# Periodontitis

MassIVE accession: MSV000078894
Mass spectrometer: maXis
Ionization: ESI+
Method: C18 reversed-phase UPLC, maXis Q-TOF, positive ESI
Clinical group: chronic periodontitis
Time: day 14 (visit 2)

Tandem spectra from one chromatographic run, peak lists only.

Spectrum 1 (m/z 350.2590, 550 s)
350.2591:100 313.2047:14 331.2169:12 295.1963:12 131.0018:11 231.1438:5 112.0284:5 223.0480:5 314.2073:3 332.2223:3

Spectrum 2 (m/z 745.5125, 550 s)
415.2373:100 331.2167:89 313.2066:78 295.1953:70 699.5084:42 745.5118:32 416.2412:27 700.5093:23 387.2429:22 369.2303:19

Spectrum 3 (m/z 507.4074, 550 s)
342.2693:100 342.7693:56 371.2632:54 372.2603:34 343.2713:32 207.0719:29 373.2585:19 507.4062:18 344.2682:15 159.0500:14

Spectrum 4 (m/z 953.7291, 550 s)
623.4564:100 331.2142:63 624.4568:51 953.7375:45 313.2039:30 699.5173:27 625.4617:25 295.1937:22 369.2272:21 700.5010:16

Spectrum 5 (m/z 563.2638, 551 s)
563.2637:100 504.2536:12 560.3990:10 505.2571:8 459.2603:7 350.2505:6 294.1473:5 168.0770:5 221.1408:5 398.2242:4

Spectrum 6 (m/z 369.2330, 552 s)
350.2583:100 350.7593:51 351.2611:16 331.2143:15 313.2073:11 223.0493:10 295.1930:9 131.0018:7 112.0278:7 351.7591:5

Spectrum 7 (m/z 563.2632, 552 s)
563.2625:100 184.0746:20 504.2514:18 503.2330:17 331.2093:15 210.9716:13 295.1847:12 507.1737:12 340.2269:12 125.0012:11

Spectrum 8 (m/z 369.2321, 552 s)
350.2567:100 350.7584:38 313.2056:14 351.2621:13 112.0280:12 359.2579:10 295.1946:9 331.2188:9 223.0470:8 109.1022:6

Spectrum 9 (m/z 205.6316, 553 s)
131.0011:100 149.0132:46 203.1276:30 98.9775:14 194.1229:14 151.1561:13 95.0824:12 109.1012:12 167.0187:11 100.9868:10

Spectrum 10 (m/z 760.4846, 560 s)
760.4861:100 184.0727:37 185.0799:14 758.5679:10 327.2112:8 733.6766:8 541.2562:7 310.7150:7 430.8939:7 438.1192:7

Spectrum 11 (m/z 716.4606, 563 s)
716.4630:100 184.0720:15 195.0036:11 337.2008:9 577.5176:8 573.8420:8 577.6977:7 700.9709:7 375.7594:7 590.1777:7

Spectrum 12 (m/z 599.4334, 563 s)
337.2046:100 319.1938:63 338.2086:30 320.1990:25 355.2139:16 599.4303:10 561.4116:9 356.2220:7 323.1956:7 340.2190:6

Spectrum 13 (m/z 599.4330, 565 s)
337.2053:100 319.1952:64 338.2080:22 320.1952:14 355.2163:8 339.2151:7 599.4279:6 327.8806:6 341.1976:5 336.8756:4

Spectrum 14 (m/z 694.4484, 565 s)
694.4471:100 691.9779:9 523.4815:8 691.4340:6 620.7485:6 469.5542:6 524.4907:6 313.2786:4

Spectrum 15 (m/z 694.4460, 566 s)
694.4453:100 556.4790:4 551.5048:4 691.4457:4 653.4689:3 550.5606:3 523.4839:3 557.4783:3 692.4509:3 688.2394:3

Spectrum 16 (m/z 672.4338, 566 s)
672.4299:100 579.8262:9 574.7756:8 149.1386:7 669.4438:5

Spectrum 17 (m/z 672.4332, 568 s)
672.4359:100 669.4070:4 394.2549:3 595.2173:2 133.0866:2 300.1567:2 436.9089:2 669.9287:2 225.1154:2 600.0497:2

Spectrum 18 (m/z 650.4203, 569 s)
650.4212:100 648.5214:3 648.4475:3 133.0834:2 282.2741:2 572.9368:2 221.1319:2 459.3371:2 552.9316:2 430.9519:2

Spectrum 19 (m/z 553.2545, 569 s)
553.2559:100 419.1790:7 551.4736:6 500.7734:5 551.6220:5 337.9460:5 428.1862:5 321.0817:5 537.0314:5 512.7115:4

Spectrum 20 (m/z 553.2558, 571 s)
553.2563:100 419.1824:11 420.1845:5 285.1077:2 421.1979:2 337.2041:1 354.8747:1 214.9157:1 525.1523:1 408.8062:1

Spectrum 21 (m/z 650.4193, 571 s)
650.4222:100 122.0950:10 554.2615:9 343.1985:5 553.2510:5 647.9077:5 349.9022:5 615.2759:5 467.7977:5 220.9368:4

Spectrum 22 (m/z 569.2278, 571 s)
569.2279:100 308.9103:9 488.8210:9 413.9327:7 270.0830:7 365.7308:7 392.2701:7

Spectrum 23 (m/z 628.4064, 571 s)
628.4060:100 553.2667:13 554.2443:8 385.7590:6 153.1285:6 604.7697:6 625.9467:5 626.4067:5 548.7718:4

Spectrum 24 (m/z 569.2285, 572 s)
569.2310:100 506.8318:5 389.8632:5 461.6500:5 264.2742:5 436.8715:5 342.8846:4 367.4023:4 399.2607:4 421.7542:4

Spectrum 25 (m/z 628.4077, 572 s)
628.4050:100 625.4201:7 625.9079:5 553.2457:4 626.5398:3 610.7770:3

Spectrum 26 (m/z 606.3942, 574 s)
606.3963:100 603.8909:5 603.3989:4 604.3980:3 264.2649:3 415.8141:3 425.3122:2 524.4692:2 297.1840:2 591.4489:2

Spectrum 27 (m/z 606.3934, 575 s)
606.3942:100 603.3834:4 124.0782:3 604.5267:2 552.0905:2 295.1921:2 604.3813:2 310.1231:2 544.6672:2 596.1592:2

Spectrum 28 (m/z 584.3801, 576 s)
584.3828:100 264.2711:7 545.4565:7 308.9023:6 330.3739:6 539.5693:6 582.8665:6

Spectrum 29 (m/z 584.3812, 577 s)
584.3813:100 582.3771:3 581.3586:3 223.0495:2 391.8568:2 420.8193:2 349.0547:2 424.8290:2 252.9665:2 437.8490:2

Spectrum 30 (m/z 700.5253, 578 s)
659.2862:100 660.2917:34 661.2975:16 184.0704:7 698.4895:6 563.5035:6 328.2086:5 311.9152:5 662.3026:5 677.2795:5

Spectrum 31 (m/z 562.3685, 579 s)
562.3685:100 525.0666:12 523.3585:6 559.8696:5 531.0892:5 540.7663:5 290.2280:5 519.2288:4 532.0245:4 310.6836:4

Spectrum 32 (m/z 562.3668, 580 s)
562.3677:100 525.0712:16 559.3768:7 519.2272:5 559.8696:5 340.7852:4 439.7569:4 479.8012:4 251.1447:4 500.6756:4

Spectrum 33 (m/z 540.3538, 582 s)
540.3549:100 498.4933:7 507.5005:7 498.9951:5 348.0374:5 510.0064:5 538.3754:4 307.1011:4 537.3452:4 298.3120:4

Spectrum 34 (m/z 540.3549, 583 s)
540.3581:100 518.9976:8 537.3435:6 498.4990:6 510.4882:5 538.3391:5 509.9817:4 537.8738:4 284.2902:4 507.9958:4

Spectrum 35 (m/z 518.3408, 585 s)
518.3408:100 498.4918:10 457.1956:8 515.8520:8 507.4873:8 500.8092:7 515.3238:7 422.8902:6 455.3056:6 275.0935:6

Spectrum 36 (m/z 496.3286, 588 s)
496.3309:100 494.5613:35 494.3085:10 136.9312:9 493.3176:8 484.3124:6 384.8354:6 450.8193:6 362.2394:6 419.8414:6

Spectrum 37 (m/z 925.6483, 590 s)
922.0089:100 923.0100:42 925.6449:29 924.0021:13 565.9601:7 878.4807:5 789.9753:5 453.9769:5 678.9817:5 921.9024:4

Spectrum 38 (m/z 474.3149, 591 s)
474.3174:100 471.3656:31 472.3748:20 471.3008:19 313.2053:18 331.2139:11 432.1751:11 152.9540:11 395.1217:11 433.3394:10

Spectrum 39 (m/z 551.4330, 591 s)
331.2139:100 313.2055:73 295.1953:48 422.8466:36 413.3397:35 422.3568:35 404.8424:35 551.4314:31 303.2377:30 413.8503:26

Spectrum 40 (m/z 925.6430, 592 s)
922.0087:100 925.6415:51 923.0082:29 789.9697:6 922.3868:5 924.0082:5 505.1581:4 497.1978:4 543.3363:4 378.7336:3

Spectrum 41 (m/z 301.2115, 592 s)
301.2107:100 258.2493:28 239.2388:10 257.2515:9 276.2641:9 240.2391:8 158.1099:7 224.7665:7 226.2029:7 259.2562:5

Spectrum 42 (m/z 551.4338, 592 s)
313.2026:100 331.2180:90 413.3407:87 295.1944:78 551.4322:37 404.3385:31 314.2094:31 303.2411:30 257.2452:28 349.2305:26

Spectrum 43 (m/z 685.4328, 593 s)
685.4335:100 641.3877:8 637.5086:7 426.3175:6 642.3899:5 423.8723:5 310.2422:5 116.0751:4 331.2189:4 431.8153:4

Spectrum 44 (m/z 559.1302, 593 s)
301.2111:100 559.1315:58 302.2150:45 303.2284:8 416.3600:4 302.1681:4 405.3157:4 411.2023:4 556.2602:4 307.2697:4

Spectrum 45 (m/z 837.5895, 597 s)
837.5930:100 378.2888:13 642.1163:9 767.6473:8 359.2522:7 184.0759:6

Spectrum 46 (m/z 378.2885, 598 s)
378.2891:100 245.1594:19 112.0277:15 131.0014:11 223.0484:9 341.2346:9 359.2438:9 323.2301:6 246.1631:6 149.0108:5

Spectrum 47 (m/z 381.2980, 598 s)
381.2974:100 112.0282:36 131.0026:28 378.7901:25 378.2873:16 341.2355:15 379.2949:13 245.1589:11 149.0128:10 223.0470:10

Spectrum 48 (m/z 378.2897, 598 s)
378.2901:100 112.0288:24 245.1600:13 223.0502:13 341.2365:8 359.2448:7 131.0028:7 323.2277:6 149.0132:3 342.2355:3

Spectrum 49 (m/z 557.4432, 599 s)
378.2907:100 378.7926:50 112.0283:41 245.1596:39 557.4448:31 223.0495:19 341.2361:13 379.2926:12 415.2729:11 323.2227:10

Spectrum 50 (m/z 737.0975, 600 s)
381.2986:100 382.3015:21 378.2897:17 557.4442:12 378.7901:9 245.1588:8 557.9470:8 379.2887:4 558.4434:3 383.3057:2

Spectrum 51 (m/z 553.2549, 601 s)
378.2907:100 378.7890:25 553.2566:24 341.2336:20 223.0485:19 245.1589:14 112.0293:11 370.2990:9 323.2255:9 360.2597:7

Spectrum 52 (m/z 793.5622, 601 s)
793.5584:100 184.0754:39 789.6212:12 605.5441:11 359.2581:10 790.6133:10 431.1708:7 791.0752:7 368.8790:6 465.2139:6

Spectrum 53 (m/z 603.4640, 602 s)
339.2197:100 321.2096:51 603.4670:32 357.2329:29 340.2270:26 322.2155:9 358.2484:9 342.2259:9 323.2153:8 342.2516:7

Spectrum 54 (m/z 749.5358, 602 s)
749.5407:100 184.0725:52 745.6014:15 746.5781:15 745.5662:14 577.5175:12 185.0744:11 391.2847:11 605.5414:10 389.2118:9

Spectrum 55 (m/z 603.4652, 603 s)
339.2204:100 321.2079:49 603.4634:47 357.2298:32 340.2266:22 322.2098:15 341.2209:10 601.4241:7 309.1920:7 299.1686:7

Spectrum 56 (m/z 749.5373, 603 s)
749.5406:100 184.0742:22 577.5147:21 746.5698:14 578.5231:9 185.0806:7 340.3007:7 575.1666:7 180.9396:6 105.1114:6

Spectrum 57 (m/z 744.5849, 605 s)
184.0750:100 382.2975:99 381.2985:69 383.3055:36 577.5142:16 744.5856:12 603.5269:11 228.0523:10 359.2431:9 566.4056:9

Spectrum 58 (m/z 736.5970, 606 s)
381.3003:100 378.2902:20 382.3015:15 557.4438:12 378.7922:10 557.9446:7 379.2948:3 558.4467:3 245.1588:2 383.3037:2

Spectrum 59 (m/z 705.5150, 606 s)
705.5118:100 184.0745:37 563.5012:10 549.4858:8 550.4975:8 655.1583:8 703.5598:8 379.8684:7 124.9704:7 565.5219:6

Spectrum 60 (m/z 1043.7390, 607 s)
685.4340:100 686.4359:65 327.2278:33 687.4357:24 681.5302:15 686.5428:14 680.5184:10 381.2925:10 1043.7379:9 1039.8374:9

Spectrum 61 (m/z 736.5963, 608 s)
381.3005:100 378.2912:24 382.3015:16 557.4448:15 378.7928:11 557.9448:9 558.4482:3 379.2926:3 245.1585:2 383.3031:1

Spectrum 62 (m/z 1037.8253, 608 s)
679.5165:100 680.5195:51 685.4323:39 341.2369:35 339.2236:34 323.2273:27 681.5286:23 321.2132:21 359.2454:20 415.2714:19

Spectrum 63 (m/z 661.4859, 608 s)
661.4836:100 313.2767:14 364.2574:12 299.2625:12 495.2498:10 521.4872:10 659.6501:10 359.2497:9 439.1913:9 524.5054:9

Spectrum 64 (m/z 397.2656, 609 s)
378.2904:100 378.7914:50 341.2371:17 359.2483:14 131.0007:13 112.0274:12 379.2923:12 323.2238:9 223.0510:8 245.1548:7

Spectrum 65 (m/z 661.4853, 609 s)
661.4852:100 313.2727:27 659.6204:11 378.2895:11 381.2916:10 495.2606:10 350.2452:9 521.4950:9 440.2036:8 524.4905:8

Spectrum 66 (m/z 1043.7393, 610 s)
685.4363:100 686.4415:46 327.2318:13 687.4327:12 686.5375:9 688.4326:9 684.4966:8 681.5359:7 429.1946:6 1041.8420:5

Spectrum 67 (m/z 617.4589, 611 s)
617.4600:100 535.1980:11 604.6767:11 568.4188:9 262.2543:7 554.2094:7 553.2172:7 614.5529:6 575.2078:6 453.1832:6

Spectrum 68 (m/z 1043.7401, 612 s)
685.4358:100 686.4357:56 687.4409:14 381.2937:10 684.4847:8 688.4294:7 1043.7476:6

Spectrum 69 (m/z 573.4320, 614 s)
573.4365:100 569.2882:5 359.2372:5 253.9223:4 398.7897:4 403.0723:4 438.8395:4 400.8498:4 396.9352:4 462.8300:4

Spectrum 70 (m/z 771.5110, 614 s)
184.0720:100 771.5189:72 195.0039:65 164.0051:31 56.9038:30 706.4955:29 146.9921:27 577.5157:27 769.5267:27 184.1111:25

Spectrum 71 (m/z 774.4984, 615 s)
774.5007:100 195.0027:27 772.5171:14 184.0778:13 771.5204:11 577.5295:6 709.4937:5 578.5192:5 706.4736:5 475.2988:5

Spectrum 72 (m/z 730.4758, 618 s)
730.4761:100 184.0736:45 577.5195:12 575.5031:7 589.5140:5 120.9690:5 686.4286:5 177.1081:4 265.2552:4 727.4667:4

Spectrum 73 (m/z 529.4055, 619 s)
529.4055:100 509.3165:15 515.3184:8 252.1414:8 514.9670:8 325.8848:7 352.2360:6

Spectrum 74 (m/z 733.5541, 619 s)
730.9772:100 730.4758:81 731.4739:68 184.0722:28 731.9695:15 577.5186:14 733.5488:11 730.3812:9 591.5529:7 579.5214:6

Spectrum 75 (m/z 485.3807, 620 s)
485.3823:100 438.8358:11 285.2490:9 223.8521:7 447.4344:7 410.3277:7 483.5522:6 288.9173:6 483.3510:5 177.1058:5

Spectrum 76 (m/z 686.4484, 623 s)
686.4474:100 184.0751:15 684.4961:12 641.4536:9 644.4541:7 544.4824:5 677.5854:5 507.5021:4 501.7259:4 684.4202:4

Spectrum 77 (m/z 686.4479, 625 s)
686.4504:100 184.0745:8 164.0099:3 684.4897:2 683.9915:2 684.4307:2 120.9651:2 644.4725:2 641.4520:1 642.4454:1

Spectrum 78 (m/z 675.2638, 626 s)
675.2653:100 407.1425:85 408.1452:26 409.1537:9 254.1320:5 292.2714:5 425.1454:3 642.4234:3 292.2408:3 669.9470:3

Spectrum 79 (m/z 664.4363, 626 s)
664.4382:100 313.2749:10 662.5148:9 524.5040:8 299.2588:6 522.4869:6 350.2431:5 662.5988:3 495.2681:3 521.4978:3

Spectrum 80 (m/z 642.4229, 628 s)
642.4256:100 386.8735:5 133.0910:5 287.1758:5 639.4585:5 640.5004:4 639.3812:4

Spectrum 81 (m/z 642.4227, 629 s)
642.4245:100 473.1087:1 639.9258:1 639.5338:1 629.1508:1 639.3911:1 327.3770:1 443.9456:1 561.1974:1 621.0710:1

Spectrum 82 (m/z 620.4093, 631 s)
620.4102:100 618.4552:6 618.8472:4 617.4060:3 584.8121:3 618.5693:2

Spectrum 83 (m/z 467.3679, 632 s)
467.3689:100 116.0521:48 172.1127:43 286.0390:16 465.7051:16 387.7377:12 297.2797:12

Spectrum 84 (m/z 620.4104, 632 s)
620.4106:100 617.9111:1 617.4016:1 617.4579:1 362.8650:1 402.8569:1 323.2089:1 263.0891:1 605.7040:1 618.4080:1

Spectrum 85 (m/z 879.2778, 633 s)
471.1054:100 473.1036:52 172.1162:23 472.1086:20 474.1041:12 475.0990:7 116.0534:4 286.0356:3 128.1425:3 288.0343:2

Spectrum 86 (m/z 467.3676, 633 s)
172.1166:100 467.3690:97 116.0532:71 395.1654:44 286.0332:40 172.1494:29 261.1508:29 208.0700:21

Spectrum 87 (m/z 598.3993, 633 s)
598.3964:100 199.1239:5 155.1010:5 587.3976:5 115.0937:5 271.9065:5 595.5093:5 596.4355:5 265.1640:5 595.3699:4

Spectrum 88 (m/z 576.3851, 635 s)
576.3829:100 163.1498:5 460.8108:4 146.0883:4 573.8832:3 126.0598:3 574.6088:3 102.0692:3 195.9738:3 329.2397:3

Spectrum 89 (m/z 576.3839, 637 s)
576.3852:100 532.7675:1 574.4685:1 573.4296:1 573.3642:1 324.8699:1 109.0956:1 155.0936:1 144.0773:1 342.3545:1

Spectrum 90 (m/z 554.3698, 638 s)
554.3705:100 551.6284:6 460.8022:5 552.3691:4 506.8018:3 287.6823:3 265.1575:3 243.1496:3 177.1077:3 309.1396:3

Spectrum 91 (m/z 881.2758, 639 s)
471.1053:100 473.1018:59 472.1082:26 474.1058:20 172.1165:15 475.0971:7 117.0929:5 288.0235:5 206.9902:4 283.0263:4

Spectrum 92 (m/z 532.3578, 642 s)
532.3588:100 530.5322:6 134.0900:4 133.0873:4 329.2465:4 375.8473:3 270.3279:3 530.4970:3 339.2151:3 177.1185:3

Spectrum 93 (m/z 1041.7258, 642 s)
1041.7216:100 1039.4807:4

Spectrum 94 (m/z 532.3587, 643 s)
532.3581:100 530.5233:3 529.8726:2 530.3870:2 529.8336:1 329.2333:1 529.4055:1 530.5751:1 337.6751:1 521.3679:1

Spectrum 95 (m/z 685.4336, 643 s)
685.4340:100 184.0756:20 607.5073:15 532.3692:8 390.2711:8 323.2326:7 329.2404:7 532.8586:7 341.2879:6 399.7968:6

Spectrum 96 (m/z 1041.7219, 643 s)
1041.7245:100 472.0391:3 1039.6748:3 1038.5708:2 562.5223:2 1038.7625:2

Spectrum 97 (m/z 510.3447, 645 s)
510.3435:100 508.5664:12 471.1056:11 508.3538:8 177.1079:6 507.4246:5 507.3510:5 323.0659:4 411.8474:4 196.0238:4

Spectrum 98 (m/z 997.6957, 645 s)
997.6978:100 153.1826:4

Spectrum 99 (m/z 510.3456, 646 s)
510.3453:100 508.5720:5 471.1061:3 507.3350:2 177.1114:2 508.3328:2 507.8365:2 401.1713:1 168.0023:1 341.2317:1

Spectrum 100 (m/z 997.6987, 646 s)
997.6984:100 995.5386:5 404.3432:4 133.0834:4 793.5049:3 712.5352:3 496.3691:2
